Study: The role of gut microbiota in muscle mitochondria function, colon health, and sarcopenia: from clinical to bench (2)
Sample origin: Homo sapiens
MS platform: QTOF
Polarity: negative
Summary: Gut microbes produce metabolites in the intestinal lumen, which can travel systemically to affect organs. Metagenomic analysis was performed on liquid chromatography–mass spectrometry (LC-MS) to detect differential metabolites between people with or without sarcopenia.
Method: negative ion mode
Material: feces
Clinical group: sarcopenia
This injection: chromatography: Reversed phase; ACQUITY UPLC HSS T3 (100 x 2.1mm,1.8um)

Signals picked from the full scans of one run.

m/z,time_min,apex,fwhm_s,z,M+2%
403.280,9.75,1.2e3,3,-,-
473.220,9.75,1.1e3,2,-,-
376.262,9.75,9.4e2,3,-,-
515.206,9.75,4.3e2,4,-,-
138.890,9.75,4.3e2,15,-,-
973.415,9.75,3.5e2,2,-,-
560.190,9.77,6.2e2,3,-,-
457.292,9.77,4.4e2,6,-,-
479.336,9.77,3.9e2,13,-,-
174.967,9.78,2.6e2,5,-,-
663.553,9.79,4.4e2,2,-,-
213.186,9.80,2.9e2,3,-,-
481.352,9.80,2.7e2,6,-,-
271.226,9.81,3.4e2,5,-,-
295.263,9.82,5.3e2,10,-,-
160.936,9.82,3.0e2,7,-,-
480.308,9.82,3.7e2,4,-,-
311.168,9.83,3.1e2,5,-,-
373.250,9.84,4.7e2,2,-,-
481.300,9.84,3.1e2,5,-,-
82.954,9.84,3.1e2,2,-,-
384.236,9.85,8.9e2,3,-,-
397.295,9.85,6.6e2,4,-,-
201.906,9.85,5.5e2,40,-,-
612.893,9.85,3.4e2,11,-,-
381.260,9.86,6.1e2,4,-,-
197.962,9.86,5.0e2,123,-,-
980.012,9.90,4.1e2,23,-,-
348.283,9.91,3.7e2,3,-,-
236.817,9.92,3.1e2,5,-,-
160.936,9.92,2.4e2,3,-,-
409.250,9.92,9.9e2,3,-,-
701.533,9.92,6.8e2,2,-,-
455.277,9.92,3.4e2,2,-,-
458.251,9.92,3.3e2,2,-,-
411.248,9.93,3.7e2,2,-,-
249.962,9.94,3.3e2,9,-,-
141.016,9.95,4.4e2,16,-,-
155.865,9.96,8.6e2,9,-,-
153.868,9.97,1.4e3,10,-,-
507.367,9.97,2.6e2,7,-,-
255.791,9.97,7.4e2,7,-,-
253.794,9.98,8.1e2,13,-,-
389.268,9.99,9.1e2,3,-,-
243.899,9.99,3.4e2,4,-,-
786.838,10.00,3.0e2,4,-,-
227.201,10.02,6.5e2,18,-,-
265.147,10.04,6.9e2,7,-,-
359.279,10.04,5.1e2,6,-,-
101.002,10.04,3.0e2,5,-,-
356.243,10.05,4.4e2,8,-,-
297.152,10.05,4.2e2,8,-,-
174.967,10.06,3.3e2,3,-,-
311.167,10.07,3.0e2,2,-,-
333.219,10.08,9.7e2,4,-,-
382.220,10.09,6.2e2,2,-,-
374.235,10.09,3.2e2,4,-,-
379.245,10.10,5.4e2,3,-,-
213.186,10.11,9.0e2,3,-,-
138.890,10.12,4.5e2,6,-,-
983.989,10.14,3.3e2,35,-,-
271.227,10.16,4.3e2,3,-,-
249.962,10.16,4.1e2,19,-,-
174.967,10.16,2.7e2,6,-,-
209.947,10.17,2.4e2,3,-,-
507.313,10.20,1.2e3,7,-,-
251.200,10.20,5.4e2,2,-,-
141.016,10.20,2.7e2,3,-,-
464.312,10.21,3.8e2,4,-,-
236.816,10.21,3.0e2,10,-,-
508.316,10.22,4.0e2,5,-,-
439.213,10.28,8.4e2,3,-,-
339.289,10.28,4.3e2,2,-,-
612.894,10.31,3.3e2,8,-,-
373.294,10.33,5.3e2,3,-,-
212.910,10.34,5.0e2,79,-,-
439.245,10.34,4.0e2,5,-,-
413.289,10.35,9.6e2,4,-,-
389.245,10.36,8.8e2,5,-,-
217.854,10.36,2.9e2,5,-,-
255.790,10.36,4.2e2,3,-,-
174.966,10.36,2.9e2,9,-,-
253.793,10.37,5.8e2,5,-,-
297.242,10.38,6.1e2,3,-,-
155.865,10.38,4.9e2,6,-,-
466.279,10.38,4.3e2,2,-,-
403.284,10.39,8.9e2,3,-,-
337.250,10.41,9.2e2,3,-,-
361.295,10.41,6.9e2,3,-,-
199.850,10.42,4.1e2,22,-,-
101.925,10.43,3.7e2,17,-,-
319.263,10.44,3.8e2,3,-,-
277.252,10.45,4.8e2,5,-,-
537.122,10.46,4.6e2,2,-,-
96.959,10.48,2.7e2,6,-,-
431.311,10.50,5.5e2,2,-,-
155.865,10.51,3.9e2,4,-,-
786.838,10.51,3.0e2,8,-,-
227.201,10.52,5.6e2,2,-,-
255.790,10.53,4.2e2,11,-,-
